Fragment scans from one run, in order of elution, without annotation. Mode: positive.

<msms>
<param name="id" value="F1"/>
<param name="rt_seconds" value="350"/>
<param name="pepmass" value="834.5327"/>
<mzs>177.1087 217.1008 315.1969 335.2546 366.7527 369.2267 438.3039 495.3455 581.3104 734.9239 746.4828 815.5824 830.5296 830.5980 831.5667 832.0607 832.5591 834.5286</mzs>
<intensities>4 3 3 3 3 3 2 3 3 3 3 3 3 7 10 5 14 100</intensities>
</msms>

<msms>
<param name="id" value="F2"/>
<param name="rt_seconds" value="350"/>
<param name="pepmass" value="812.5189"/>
<mzs>127.1384 133.0857 163.1107 279.1980 337.1011 351.1850 365.1336 481.3822 522.3732 563.8351 779.5029 802.5212 808.5278 809.5396 809.6272 810.0381 810.5357 812.5181</mzs>
<intensities>3 4 3 3 3 3 4 2 2 2 3 2 4 10 3 12 7 100</intensities>
</msms>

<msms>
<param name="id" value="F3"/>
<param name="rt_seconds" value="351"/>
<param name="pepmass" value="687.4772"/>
<mzs>81.0264 115.0718 117.0869 157.1003 175.1307 185.1145 186.1220 233.1704 244.1640 273.1889 302.2068 313.0217 387.2381 447.2914 563.3730 684.4532 684.9572 685.4534</mzs>
<intensities>33 56 54 34 49 50 92 28 51 60 29 31 27 33 29 88 100 63</intensities>
</msms>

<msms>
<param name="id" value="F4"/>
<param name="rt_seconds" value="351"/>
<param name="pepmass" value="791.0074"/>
<mzs>133.0843 177.1112 209.0482 337.1093 365.1406 445.2374 447.3243 477.2633 477.3475 478.3528 551.3115 787.4895 787.5445 788.0399 788.5342 788.9358 789.0283 791.0073</mzs>
<intensities>7 3 3 8 4 4 3 3 5 2 3 5 9 7 16 3 5 100</intensities>
</msms>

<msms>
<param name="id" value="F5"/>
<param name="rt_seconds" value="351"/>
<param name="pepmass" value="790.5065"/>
<mzs>131.0685 184.0757 199.1302 265.1701 332.1867 337.1041 365.1412 445.2374 477.3665 577.3744 727.4540 787.4158 787.4932 787.5364 787.5923 788.0266 788.5284 790.5055</mzs>
<intensities>2 2 2 2 2 4 3 2 2 2 2 3 3 4 2 9 12 100</intensities>
</msms>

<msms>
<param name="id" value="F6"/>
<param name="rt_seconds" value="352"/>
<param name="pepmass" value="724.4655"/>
<mzs>117.0902 175.1291 177.1100 195.1156 291.2289 337.1076 425.3648 439.3668 577.3486 671.3461 707.5257 721.4263 721.4780 721.5266 721.5845 721.9902 722.4877 724.4653</mzs>
<intensities>5 5 5 3 7 6 3 6 3 3 5 6 5 4 3 7 10 100</intensities>
</msms>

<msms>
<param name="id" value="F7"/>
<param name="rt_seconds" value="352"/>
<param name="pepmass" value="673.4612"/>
<mzs>81.0257 87.0396 99.0775 115.0684 171.0954 200.1183 215.1411 229.1382 233.1774 258.1638 273.1866 305.1591 359.2004 365.1388 423.3631 671.4626 671.5002 673.4524</mzs>
<intensities>24 87 33 22 20 65 26 45 31 30 21 22 25 33 47 100 71 25</intensities>
</msms>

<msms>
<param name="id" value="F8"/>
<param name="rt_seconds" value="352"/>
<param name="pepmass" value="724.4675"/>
<mzs>117.0914 133.0829 186.1197 263.1652 265.1642 331.2274 337.1079 439.3584 599.3508 696.4996 713.4860 721.4212 721.5152 721.9934 722.4869 722.5754 722.9641 724.4658</mzs>
<intensities>3 3 3 3 4 2 4 5 2 6 3 7 12 6 10 2 4 100</intensities>
</msms>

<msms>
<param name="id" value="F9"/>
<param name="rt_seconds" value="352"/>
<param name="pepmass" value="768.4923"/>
<mzs>101.0866 133.0845 177.1149 217.1042 265.1450 265.1746 273.1955 291.2148 317.8882 349.2584 417.3782 621.4177 737.5172 764.9993 765.5523 766.0206 766.5203 768.4897</mzs>
<intensities>2 3 4 2 2 3 2 2 3 2 3 2 2 2 6 15 11 100</intensities>
</msms>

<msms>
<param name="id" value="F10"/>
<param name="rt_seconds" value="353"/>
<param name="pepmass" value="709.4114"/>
<mzs>99.0758 108.0838 115.0700 117.0869 137.1037 166.1274 175.1340 195.1476 233.1729 337.1049 349.2620 365.1359 366.1409 651.3350 706.5151 707.3936 707.4807 709.4132</mzs>
<intensities>3 5 3 17 6 3 10 5 9 4 3 22 6 5 3 41 13 100</intensities>
</msms>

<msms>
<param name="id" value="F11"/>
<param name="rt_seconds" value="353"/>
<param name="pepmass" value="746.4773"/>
<mzs>87.0396 133.0800 144.0753 175.1331 210.1752 219.1276 265.1721 273.2167 302.2166 331.2266 337.0981 533.3083 743.5016 743.5518 743.9362 743.9960 744.5137 746.4785</mzs>
<intensities>2 2 4 3 2 3 3 2 2 3 3 2 2 3 2 9 6 100</intensities>
</msms>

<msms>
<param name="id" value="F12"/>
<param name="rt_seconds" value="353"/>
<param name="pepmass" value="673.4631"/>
<mzs>81.0266 87.0386 200.1163 229.1410 233.1698 258.1651 261.1650 345.2307 363.9178 365.1395 417.2451 423.3577 533.3174 573.3571 599.3477 670.4770 671.4633 671.5041</mzs>
<intensities>22 62 49 33 17 24 15 19 17 55 17 17 16 17 19 16 100 82</intensities>
</msms>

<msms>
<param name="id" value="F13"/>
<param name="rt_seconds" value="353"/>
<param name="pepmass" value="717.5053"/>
<mzs>81.0267 99.0753 117.0863 175.1314 186.1218 215.1415 233.1741 244.1650 273.1864 302.7100 325.1987 331.2269 389.2505 505.3379 564.3869 621.4145 677.4415 715.4925</mzs>
<intensities>24 30 46 45 53 22 32 68 56 28 35 26 39 37 24 38 21 100</intensities>
</msms>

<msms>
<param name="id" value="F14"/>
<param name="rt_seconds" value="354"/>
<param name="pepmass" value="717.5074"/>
<mzs>81.0270 99.0748 117.0870 157.0999 157.1197 175.1318 186.1211 215.1435 233.1738 244.1657 273.1912 325.1986 389.2474 448.2976 563.3761 621.4167 715.4950 715.5342</mzs>
<intensities>33 32 74 44 30 69 89 100 44 58 46 40 35 30 31 46 42 32</intensities>
</msms>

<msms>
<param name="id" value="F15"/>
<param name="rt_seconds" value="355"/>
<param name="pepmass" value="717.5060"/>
<mzs>81.0257 99.0745 115.0711 117.0865 157.0998 175.1319 186.1225 215.1434 233.1738 244.1658 273.1832 302.2073 389.2499 447.2957 505.3370 563.3723 621.4214 715.5208</mzs>
<intensities>25 28 23 100 26 59 77 85 41 71 45 32 47 41 37 39 38 21</intensities>
</msms>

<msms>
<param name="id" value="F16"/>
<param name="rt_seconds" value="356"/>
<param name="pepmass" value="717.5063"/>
<mzs>99.0769 101.0912 115.0713 117.0869 157.1007 175.1307 186.1219 215.1432 233.1751 244.1655 273.1879 302.2063 389.2505 447.2941 505.3367 563.3798 621.4190 679.4559</mzs>
<intensities>20 23 23 79 41 53 100 81 33 75 58 21 31 40 33 21 30 22</intensities>
</msms>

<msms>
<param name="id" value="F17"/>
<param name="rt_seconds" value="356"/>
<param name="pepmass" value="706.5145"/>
<mzs>99.0744 101.0922 108.0815 115.0733 117.0871 137.1035 157.1199 166.1254 175.1303 204.1540 233.1745 262.1945 291.2200 365.1394 367.2730 702.9531 703.4561 703.9606</mzs>
<intensities>24 17 50 24 76 50 24 43 100 49 57 29 17 28 15 74 47 20</intensities>
</msms>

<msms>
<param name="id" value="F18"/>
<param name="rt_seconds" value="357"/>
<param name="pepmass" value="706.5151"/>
<mzs>87.0394 99.0757 108.0828 115.0722 117.0871 137.1033 166.1252 175.1301 195.1462 204.1536 233.1738 262.1953 291.2175 349.2575 365.1328 702.9553 703.4572 703.9543</mzs>
<intensities>18 37 61 28 61 42 36 100 20 82 84 47 47 17 43 75 35 23</intensities>
</msms>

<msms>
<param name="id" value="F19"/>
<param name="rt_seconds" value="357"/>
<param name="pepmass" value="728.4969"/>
<mzs>186.1231 215.1411 244.1617 273.1922 337.1022 415.3578 423.3550 505.3381 561.3622 621.4297 724.4649 724.9645 725.4713 725.5546 726.0098 726.5157 726.9604 728.4973</mzs>
<intensities>1 1 2 1 1 1 1 1 1 1 3 10 6 3 2 2 1 100</intensities>
</msms>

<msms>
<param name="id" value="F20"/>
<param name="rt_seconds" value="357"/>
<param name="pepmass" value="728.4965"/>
<mzs>99.0741 166.1218 185.1119 186.1204 273.2002 302.2057 337.0989 724.4633 724.9702 725.4589 725.5183 725.5620 725.9623 726.0132 726.4092 726.4775 726.5275 728.4974</mzs>
<intensities>1 1 1 2 1 1 1 1 5 4 1 1 1 3 1 4 2 100</intensities>
</msms>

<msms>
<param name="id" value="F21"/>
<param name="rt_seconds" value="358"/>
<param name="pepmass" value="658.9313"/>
<mzs>87.0360 157.1239 209.1104 214.1311 233.1252 234.1935 245.1420 249.1487 291.2380 369.2191 378.7783 399.2417 419.2307 469.4109 618.9047 655.9495 656.4473 658.9283</mzs>
<intensities>4 4 4 4 4 5 4 4 6 4 4 5 5 4 4 12 6 100</intensities>
</msms>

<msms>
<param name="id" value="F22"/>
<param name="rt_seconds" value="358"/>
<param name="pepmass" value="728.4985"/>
<mzs>117.0832 185.1149 215.1490 233.1790 273.1825 291.2228 313.1939 337.1043 447.3079 563.3730 572.9819 724.9708 725.0131 725.5510 726.0101 726.4941 726.9844 728.4971</mzs>
<intensities>2 1 1 2 2 1 2 3 1 2 1 4 2 5 2 4 2 100</intensities>
</msms>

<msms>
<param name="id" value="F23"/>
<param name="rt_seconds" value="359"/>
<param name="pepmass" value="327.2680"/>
<mzs>81.0638 121.0971 133.0813 173.1255 183.1136 187.1310 193.1203 195.0976 203.1490 205.1546 219.1726 231.2021 241.1958 282.2739 297.1880 325.1352 325.1957 327.2713</mzs>
<intensities>5 5 8 7 4 6 6 5 8 4 13 5 5 5 5 5 100 33</intensities>
</msms>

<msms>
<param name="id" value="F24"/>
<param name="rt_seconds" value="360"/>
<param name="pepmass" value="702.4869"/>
<mzs>81.0252 87.0398 99.0756 173.1185 200.1226 227.1304 229.1441 233.1776 244.1621 258.1655 261.1582 359.2039 365.1398 417.2421 475.2956 481.6990 699.4828 700.5031</mzs>
<intensities>35 67 32 21 100 27 72 41 33 41 24 27 24 48 42 22 24 28</intensities>
</msms>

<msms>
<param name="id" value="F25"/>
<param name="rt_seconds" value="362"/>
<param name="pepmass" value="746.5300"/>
<mzs>99.0760 117.0873 157.1002 157.1212 175.1318 186.1218 215.1463 233.1731 244.1668 273.1922 302.2062 331.2312 389.2595 447.2933 505.3333 621.4216 737.4971 743.5723</mzs>
<intensities>39 39 31 25 47 68 71 66 100 43 36 52 31 32 75 29 36 40</intensities>
</msms>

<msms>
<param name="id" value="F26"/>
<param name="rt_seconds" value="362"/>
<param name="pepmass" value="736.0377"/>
<mzs>99.0761 108.0811 115.0732 117.0869 157.1157 166.1264 175.1307 204.1532 233.1740 262.1939 291.2162 337.1030 349.2592 423.3235 649.4097 732.5973 733.5604 733.9934</mzs>
<intensities>18 45 50 76 32 60 100 38 87 52 38 66 26 21 16 17 65 18</intensities>
</msms>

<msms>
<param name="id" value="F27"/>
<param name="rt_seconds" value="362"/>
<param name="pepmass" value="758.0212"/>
<mzs>117.0877 166.1254 175.1326 195.1496 217.1024 337.1102 337.2596 349.1483 365.1383 445.2332 447.2864 563.3907 681.4937 755.0377 755.5644 756.4553 756.5143 758.0180</mzs>
<intensities>2 2 4 2 3 3 2 2 2 5 2 2 2 3 8 2 18 100</intensities>
</msms>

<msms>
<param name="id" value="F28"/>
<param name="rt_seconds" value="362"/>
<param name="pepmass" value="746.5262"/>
<mzs>99.0759 117.0868 157.1004 157.1201 175.1299 186.1214 215.1443 233.1740 244.1645 273.1859 302.2099 331.2266 389.2538 447.2943 505.3366 563.3787 621.4201 679.4550</mzs>
<intensities>23 55 27 36 42 87 100 49 87 69 50 31 39 62 27 23 29 28</intensities>
</msms>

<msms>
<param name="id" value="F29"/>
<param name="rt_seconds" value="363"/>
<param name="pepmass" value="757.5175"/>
<mzs>99.0788 117.0868 137.1030 175.1319 233.1773 244.1581 293.2072 337.1042 445.2352 457.3138 737.4887 747.0321 753.5580 753.6188 754.5273 755.0374 755.5424 757.5175</mzs>
<intensities>1 2 1 2 1 2 1 2 1 1 1 1 1 1 2 2 3 100</intensities>
</msms>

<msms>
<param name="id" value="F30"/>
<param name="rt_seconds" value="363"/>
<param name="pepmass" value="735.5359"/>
<mzs>87.0388 99.0746 101.0909 108.0808 115.0707 117.0869 137.1053 157.1213 166.1259 175.1319 176.1332 204.1519 233.1732 262.1964 291.2181 349.2607 425.3066 733.5380</mzs>
<intensities>18 27 18 59 43 92 24 37 40 100 19 67 90 43 45 18 19 22</intensities>
</msms>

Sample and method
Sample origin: Homo sapiens
Instrument: maXis
Material: skin
Clinical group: healthy
Data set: DrugMetabolism
Accession: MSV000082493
